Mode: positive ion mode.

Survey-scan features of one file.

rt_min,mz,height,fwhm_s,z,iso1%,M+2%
3.13,117.938,1.4e1,5,-,-,-
3.14,332.183,1.5e1,2,-,-,-
3.15,112.013,1.3e1,4,1,15,-
3.16,110.019,1.2e1,5,-,-,-
3.18,130.061,1.2e1,3,-,-,-
3.20,190.084,1.5e1,2,-,-,-
3.20,159.090,1.0e1,5,-,-,-
3.20,192.064,1.6e1,4,-,-,-
3.21,229.158,1.4e1,3,-,-,-
3.21,143.960,1.0e1,10,-,-,-
3.22,483.046,3.6e1,4,-,-,-
3.22,113.058,9.2e0,3,-,-,-
3.23,182.984,1.0e1,4,-,-,-
3.26,110.019,1.2e1,4,-,-,-
3.26,166.088,1.0e1,5,-,-,-
3.30,114.969,1.4e1,14,-,-,-
3.30,339.097,9.1e0,3,-,-,-
3.31,359.234,4.9e1,3,-,-,-
3.31,277.118,3.5e1,2,-,-,-
3.31,169.053,1.4e1,3,-,-,-
3.33,261.147,1.7e1,3,-,-,-
3.33,169.979,1.6e1,8,-,-,-
3.33,184.975,1.0e1,4,-,-,-
3.35,573.256,2.6e1,3,-,-,-
3.36,111.983,1.7e1,6,-,-,-
3.36,112.017,1.4e1,14,-,-,-
3.36,227.169,1.1e1,4,-,-,-
3.37,581.151,2.2e1,6,-,-,-
3.38,599.163,3.1e1,6,1,32,-
3.38,347.133,1.6e1,3,-,-,-
3.41,171.997,9.1e0,3,-,-,-
3.42,111.983,1.6e1,3,-,-,-
3.43,171.992,1.4e1,8,-,-,-
3.43,114.975,1.1e1,4,-,-,-
3.43,110.019,9.5e0,8,-,-,-
3.45,145.930,1.8e1,3,-,-,-
3.45,100.509,1.2e1,7,-,-,-
3.47,156.966,1.2e1,3,-,-,-
3.48,115.965,1.3e1,11,-,-,-
3.53,111.983,1.3e1,8,-,-,-
3.53,186.958,3.3e1,12,-,-,-
3.53,112.020,1.4e1,5,-,-,-
3.54,417.231,1.4e1,3,-,-,-
3.55,117.092,2.0e1,3,-,-,-
3.55,594.805,1.6e1,3,-,-,-
3.55,117.937,1.0e1,7,-,-,-
3.56,457.109,1.3e1,4,-,-,-
3.57,141.961,4.1e1,46,-,-,-
3.59,114.971,1.2e1,13,-,-,-
3.60,1214.208,5.1e1,2,-,-,-
3.60,681.081,2.7e1,3,-,-,-
3.60,600.106,1.7e1,2,-,-,-
3.60,139.024,1.0e1,14,-,-,-
3.60,159.967,9.6e0,6,-,-,-
3.63,112.956,1.0e1,3,-,-,-
3.66,727.219,1.7e1,4,1,24,-
3.66,100.506,9.1e0,5,-,-,-
3.67,114.968,1.0e1,9,-,-,-
3.67,191.150,9.9e0,3,-,-,-
3.68,111.981,1.9e1,3,-,-,-
3.69,171.997,1.5e1,5,-,-,-
3.71,743.202,4.4e1,4,-,-,-
3.71,773.207,3.7e1,3,-,-,-
3.71,402.164,2.2e1,2,-,-,-
3.72,145.934,1.5e1,8,-,-,-
3.75,115.965,1.4e1,6,-,-,-
3.75,139.024,9.1e0,6,-,-,-
3.76,112.016,1.3e1,13,-,-,-
3.76,159.969,1.0e1,5,-,-,-
3.78,265.156,5.1e1,3,-,-,-
3.78,544.033,1.0e1,4,-,-,-
3.79,600.124,2.2e1,2,-,-,-
3.79,619.109,1.5e1,5,-,-,-
3.79,1246.212,1.4e1,4,-,-,-
3.80,1794.377,4.9e1,3,1,133,-
3.80,924.136,3.1e1,4,1,61,-
3.80,1218.203,3.1e1,3,-,-,-
3.80,609.610,2.6e1,2,1,35,-
3.80,1213.200,2.2e1,3,-,-,-
3.80,678.070,1.8e1,4,-,-,-
3.80,547.580,1.4e1,3,-,-,-
3.80,587.443,1.1e1,3,-,-,-
3.81,293.119,2.7e1,3,-,-,-
3.81,339.048,1.5e1,6,-,-,-
3.81,288.029,1.3e1,3,-,-,-
3.81,318.034,2.3e1,7,2,39,-
3.81,339.548,1.8e1,6,-,-,-
3.81,676.094,1.6e1,4,-,-,-
3.81,925.631,1.2e1,4,-,-,-
3.81,338.047,1.0e1,2,-,-,-
3.85,634.559,2.4e1,6,-,-,-
3.86,620.086,1.1e1,7,-,-,-
3.87,422.160,4.2e1,3,-,-,-
3.87,1199.225,3.6e1,3,-,-,-
3.87,600.103,2.3e1,4,-,-,-
3.88,1145.309,3.6e1,3,-,-,-
3.88,600.613,2.2e1,2,-,-,-
3.88,330.556,1.3e1,5,-,-,-
3.89,618.072,3.9e1,3,-,-,-
3.90,564.939,1.7e1,4,-,-,-
3.92,209.157,3.8e1,3,-,-,-
3.92,615.143,4.4e1,6,-,-,-
3.92,411.197,3.2e1,5,-,-,-
3.92,114.968,1.2e1,13,-,-,-
3.92,1228.206,1.1e1,4,-,-,-
3.93,662.071,1.8e1,3,-,-,-
3.93,668.076,1.7e1,3,-,-,-
3.93,625.164,1.1e1,4,-,-,-
3.94,100.505,9.1e0,4,-,-,-
3.95,112.017,1.0e1,4,-,-,-
3.96,111.018,3.3e1,6,-,-,-
3.97,757.226,2.6e1,3,-,-,-
3.97,115.966,1.5e1,9,-,-,-
3.98,338.058,2.1e1,5,-,-,-
3.99,186.959,3.8e1,5,-,-,-
4.00,171.991,1.7e1,5,-,-,-
4.02,355.071,1.7e1,4,-,-,-
4.02,110.015,1.5e1,4,-,-,-
4.03,263.133,1.2e1,3,-,-,-
4.03,171.996,9.1e0,4,-,-,-
4.03,653.314,3.7e1,2,-,-,-
4.04,437.227,3.3e1,3,-,-,-
4.05,591.606,4.7e1,2,-,-,-
4.05,1180.236,1.7e1,3,-,-,-
4.05,416.235,1.6e1,4,-,-,-
4.06,593.126,3.8e1,4,-,-,-
4.06,445.113,3.3e1,4,-,-,-
4.06,659.093,3.3e1,3,-,-,-
4.06,584.120,2.0e1,3,-,-,-
4.06,708.063,1.8e1,3,-,-,-
4.07,597.167,1.4e1,6,-,-,-
4.08,727.210,4.2e1,4,1,39,-
4.08,1295.210,3.1e1,3,-,-,-
4.08,1521.293,2.9e1,2,-,-,-
4.09,304.169,1.9e1,3,-,-,-
4.11,431.104,3.3e1,3,-,-,-
4.11,322.176,1.8e1,4,-,-,-
4.11,112.015,1.4e1,4,-,-,-
4.11,145.931,1.2e1,3,-,-,-
4.13,110.021,1.1e1,4,-,-,-
4.14,771.182,4.5e1,3,-,-,-
4.14,169.975,1.1e1,6,-,-,-
4.15,805.193,3.7e1,5,-,-,-
4.15,592.113,3.1e1,5,-,-,-
4.15,1184.249,2.5e1,3,-,-,-
4.15,1129.293,2.2e1,4,-,-,-
4.16,619.075,4.2e1,5,-,-,-
4.16,1151.279,4.2e1,3,1,71,-
4.16,1182.219,4.1e1,3,-,-,-
4.16,665.077,2.1e1,5,-,-,-
4.16,787.202,1.9e1,4,-,-,-
4.16,900.641,1.5e1,2,-,-,-
4.16,667.079,1.4e1,4,-,-,-
4.17,591.606,2.6e1,2,-,-,-
4.17,112.017,1.3e1,6,-,-,-
4.18,112.956,1.1e1,8,-,-,-
4.19,565.922,1.5e1,4,-,-,-
4.19,319.126,1.1e1,3,-,-,-
4.19,611.157,5.0e1,3,-,-,-
4.20,145.937,1.2e1,6,-,-,-
4.21,177.057,1.0e1,5,-,-,-
4.22,481.262,1.9e1,3,-,-,-
4.23,493.141,2.5e1,3,-,-,-
4.23,459.284,1.0e1,3,-,-,-
4.24,112.017,1.8e1,27,-,-,-
4.24,156.965,1.3e1,9,-,-,-
4.25,186.958,4.6e1,29,-,-,-
4.25,757.219,1.0e1,4,-,-,-
4.27,169.983,1.3e1,3,-,-,-
4.28,618.144,4.8e1,4,-,-,-
4.28,633.126,2.2e1,3,-,-,-
4.29,1211.323,4.8e1,2,-,-,-
4.29,110.018,1.1e1,7,-,-,-
4.32,611.156,3.3e1,2,-,-,-
4.33,115.964,1.4e1,11,-,-,-
4.33,139.022,1.2e1,4,-,-,-
4.34,593.167,2.5e1,3,-,-,-
4.34,818.244,1.5e1,2,-,-,-
4.34,154.993,1.4e1,5,-,-,-
4.35,100.509,9.1e0,7,-,-,-
4.36,339.078,1.6e1,5,-,-,-
4.36,145.934,1.1e1,6,-,-,-
4.37,536.228,1.7e1,5,-,-,-
4.39,105.035,2.7e1,3,-,-,-
4.39,115.968,1.8e1,8,-,-,-
4.39,780.200,1.4e1,3,-,-,-
4.39,112.957,1.2e1,5,-,-,-
4.39,202.086,9.2e0,6,-,-,-
4.40,520.338,2.3e1,4,-,-,-
4.40,577.164,2.3e1,5,-,-,-
4.41,664.078,3.4e1,3,-,-,-
4.41,790.786,2.0e1,3,-,-,-
4.41,577.152,1.6e1,5,-,-,-
4.41,1302.259,4.2e1,2,-,-,-
4.42,1465.309,3.8e1,3,1,71,-
4.42,680.108,3.2e1,3,-,-,-
4.42,421.064,2.5e1,3,-,-,-
4.42,651.620,2.5e1,3,-,-,-
4.42,843.131,2.4e1,2,-,-,-
4.42,177.058,2.3e1,4,-,-,-
4.42,802.194,2.3e1,3,-,-,-
4.43,111.986,2.0e1,7,-,-,-
4.44,579.166,2.9e1,3,-,-,-
4.44,171.997,1.3e1,5,-,-,-
4.44,143.120,9.1e0,3,-,-,-
4.46,209.084,1.2e1,4,-,-,-
4.47,594.145,1.1e1,4,-,-,-
4.47,346.229,1.0e1,3,-,-,-
4.47,145.932,1.5e1,5,-,-,-
4.47,158.002,1.0e1,5,-,-,-
4.49,736.739,1.9e1,3,3,100,-
4.50,611.171,3.2e1,8,1,25,-
4.50,115.967,1.3e1,4,-,-,-
4.51,581.158,1.4e1,7,-,-,-
4.52,139.021,1.0e1,3,-,-,-
4.52,565.164,4.4e1,7,-,-,-
4.52,777.085,3.5e1,3,-,-,-
4.53,141.964,3.1e1,3,-,-,-
4.53,705.142,2.6e1,4,-,-,-
4.53,566.146,1.1e1,5,-,-,-
4.54,143.962,1.0e1,5,-,-,-
4.55,279.172,4.4e1,3,-,-,-
4.56,434.121,5.0e1,3,-,-,-
4.57,593.146,2.8e1,5,-,-,-
4.57,594.164,1.3e1,5,-,-,-
4.57,779.181,3.1e1,4,-,-,-
4.57,791.217,1.1e1,4,-,-,-
4.58,756.173,2.6e1,2,-,-,-
4.58,811.138,1.8e1,4,-,-,-
4.58,771.183,1.2e1,5,-,-,-
4.59,755.193,3.3e1,3,-,-,-
4.59,809.184,2.6e1,3,-,-,-
4.59,111.987,2.0e1,6,-,-,-
4.60,819.188,1.5e1,5,-,-,-
4.61,117.937,1.1e1,5,-,-,-
4.62,114.971,1.7e1,8,-,-,-
4.62,481.229,9.1e0,5,-,-,-
4.63,611.170,2.6e1,4,-,-,-
4.63,156.966,1.5e1,7,-,-,-
4.63,112.957,1.1e1,9,-,-,-
4.63,233.082,1.4e1,2,-,-,-
4.65,668.158,4.4e1,2,-,-,-
4.65,691.153,3.9e1,4,-,-,-
4.65,169.981,1.5e1,19,-,-,-
4.65,565.167,1.3e1,4,-,-,-
4.66,504.194,2.7e1,3,-,-,-
4.67,141.959,3.0e1,4,-,-,-
4.67,520.201,1.9e1,5,-,-,-
4.68,789.217,1.7e1,4,-,-,-
4.68,577.161,3.7e1,7,-,-,-
4.70,100.508,1.3e1,11,-,-,-
4.70,171.995,1.3e1,7,-,-,-
4.74,287.059,4.6e1,3,-,-,-
4.74,655.188,3.9e1,4,-,-,-
4.74,656.199,1.5e1,4,-,-,-
4.74,128.952,5.0e1,18,-,-,-
4.74,544.053,2.4e1,4,-,-,-
4.74,735.901,1.3e1,3,-,-,-
4.75,595.169,4.9e1,6,-,-,-
4.75,141.963,4.3e1,19,-,-,-
4.76,478.111,1.5e1,4,-,-,-
4.77,344.254,2.3e1,3,-,-,-
4.77,115.964,1.9e1,24,-,-,-
4.77,169.977,1.5e1,6,-,-,-
4.79,112.960,1.5e1,7,-,-,-
4.79,159.966,1.5e1,6,-,-,-
4.80,787.228,2.0e1,5,-,-,-
4.82,143.962,9.1e0,5,-,-,-
4.83,577.158,3.9e1,7,1,33,-
4.84,577.165,3.7e1,5,-,-,-
4.85,744.223,3.5e1,4,-,-,-
4.85,678.093,3.1e1,4,-,-,-
4.85,429.069,1.8e1,4,-,-,-
4.85,156.967,1.3e1,5,-,-,-
4.85,944.129,1.1e1,3,-,-,-
4.85,800.199,3.5e1,4,-,-,-
4.85,828.172,2.8e1,4,-,-,-
4.85,856.147,2.8e1,3,-,-,-
4.86,494.142,4.7e1,4,-,-,-
4.86,1624.365,3.1e1,2,-,-,-
4.86,857.158,2.8e1,3,-,-,-
4.86,812.689,2.1e1,4,-,-,-
4.86,1626.341,1.9e1,3,-,-,-
4.86,787.220,1.7e1,4,-,-,-
4.87,1594.364,3.2e1,3,-,-,-
4.87,565.169,1.7e1,6,-,-,-
4.88,826.126,2.9e1,3,-,-,-
4.88,110.020,1.3e1,13,-,-,-
4.89,785.190,1.9e1,5,-,-,-
4.91,141.960,4.3e1,14,-,-,-
4.92,657.203,1.7e1,3,-,-,-
4.92,100.507,1.2e1,7,-,-,-
4.92,236.941,1.1e1,5,-,-,-
4.93,141.964,4.1e1,5,-,-,-
4.94,596.166,1.8e1,12,-,-,-
4.94,596.288,1.6e1,4,-,-,-
4.95,802.227,2.3e1,4,-,-,-
4.96,355.122,3.4e1,2,-,-,-
4.96,567.170,3.3e1,3,-,-,-
4.96,581.165,3.3e1,4,-,-,-
4.96,114.971,1.5e1,8,-,-,-
4.97,355.114,3.7e1,4,-,-,-
4.98,669.162,1.6e1,5,-,-,-
4.98,112.960,1.4e1,4,-,-,-
4.98,110.018,1.2e1,3,-,-,-
4.99,671.188,3.6e1,2,-,-,-
4.99,159.963,1.1e1,4,-,-,-
5.00,700.180,4.4e1,4,1,42,-
5.00,158.003,1.1e1,7,-,-,-
5.01,449.108,1.3e1,3,-,-,-
5.01,186.960,5.0e1,30,-,-,-
5.01,515.185,3.4e1,4,-,-,-
5.01,546.132,2.4e1,2,-,-,-
5.01,189.096,1.9e1,4,-,-,-
5.02,594.263,3.3e1,3,-,-,-
5.03,569.316,4.7e1,4,-,-,-
5.03,733.160,1.8e1,2,-,-,-
5.05,594.273,2.7e1,12,-,-,-
5.07,100.506,1.1e1,3,-,-,-
5.08,509.127,1.7e1,4,-,-,-
5.10,111.989,2.4e1,7,-,-,-
5.10,169.980,1.7e1,8,-,-,-
5.11,447.188,2.5e1,3,-,-,-
5.11,112.957,1.1e1,3,-,-,-
5.12,208.950,9.1e0,5,-,-,-
5.13,159.968,1.1e1,4,-,-,-
5.14,393.199,4.1e1,4,-,-,-
5.15,191.143,3.0e1,3,-,-,-
5.15,115.966,1.4e1,7,-,-,-
5.16,112.961,1.2e1,2,-,-,-
5.17,799.168,4.6e1,4,-,-,-
5.17,141.961,4.3e1,10,-,-,-
5.17,112.015,2.9e1,6,-,-,-
5.17,156.969,1.3e1,6,-,-,-
5.17,800.194,1.2e1,4,-,-,-
5.18,639.199,3.1e1,4,-,-,-
5.20,158.006,9.1e0,5,-,-,-
5.21,241.881,1.0e1,3,-,-,-
5.22,111.984,2.5e1,17,-,-,-
5.22,550.247,2.0e1,7,-,-,-
5.23,171.995,1.8e1,19,-,-,-
5.23,145.930,1.2e1,7,-,-,-
5.23,143.963,1.1e1,11,-,-,-
5.24,105.033,1.7e1,3,-,-,-
5.24,401.162,9.1e0,3,-,-,-
5.25,550.257,2.1e1,5,-,-,-
5.25,100.508,1.1e1,24,-,-,-
5.26,110.019,1.7e1,3,-,-,-
5.26,154.991,1.7e1,7,-,-,-
5.27,114.968,1.0e1,5,-,-,-
5.27,139.021,1.0e1,6,-,-,-
5.29,143.959,9.1e0,14,-,-,-
5.29,590.084,3.9e1,4,-,-,-
5.29,525.133,3.3e1,3,-,-,-
5.29,633.089,3.3e1,3,-,-,-
5.29,636.049,2.0e1,3,-,-,-
5.29,509.127,1.6e1,3,-,-,-
5.29,635.089,1.1e1,2,-,-,-
5.29,139.027,9.1e0,10,-,-,-
5.29,594.060,9.1e0,3,-,-,-
5.30,633.076,3.6e1,5,-,-,-
5.30,605.095,1.7e1,3,-,-,-
5.30,1038.670,1.6e1,3,-,-,-
5.31,301.071,2.1e1,4,-,-,-
5.31,1285.235,1.0e1,4,-,-,-
5.33,948.452,9.1e0,4,-,-,-
5.34,847.227,3.4e1,3,-,-,-
5.36,133.099,9.1e0,3,-,-,-
5.37,100.505,1.0e1,3,-,-,-
5.39,115.967,1.5e1,7,-,-,-
5.40,520.240,3.4e1,5,-,-,-
5.40,835.276,2.8e1,3,-,-,-
5.40,236.947,1.0e1,9,-,-,-
5.40,185.118,2.3e1,3,-,-,-
5.40,182.984,1.2e1,4,-,-,-
5.41,785.193,1.0e1,4,-,-,-
5.42,521.225,1.4e1,4,-,-,-
5.42,117.936,9.6e0,5,-,-,-
5.43,684.192,2.4e1,3,-,-,-
5.43,154.993,2.0e1,8,-,-,-
5.44,171.995,1.4e1,9,-,-,-
5.45,660.188,1.8e1,3,-,-,-
5.45,114.968,1.1e1,7,-,-,-
5.46,491.128,2.9e1,3,-,-,-
5.50,832.247,4.7e1,3,-,-,-
5.51,331.086,2.4e1,4,-,-,-
5.51,833.238,2.1e1,4,-,-,-
5.51,772.217,2.0e1,6,-,-,-
5.51,495.147,1.7e1,3,-,-,-
5.53,759.211,5.2e1,4,-,-,-
5.53,788.127,1.2e1,3,-,-,-
5.53,492.119,9.8e0,4,-,-,-
5.54,711.198,3.8e1,4,-,-,-
5.54,139.027,1.1e1,3,-,-,-
5.55,236.937,1.2e1,5,-,-,-
5.56,715.192,1.9e1,6,-,-,-
5.57,154.993,1.4e1,4,-,-,-
5.57,112.964,1.1e1,4,-,-,-
5.59,111.984,2.6e1,8,-,-,-
5.61,139.989,1.1e1,8,-,-,-
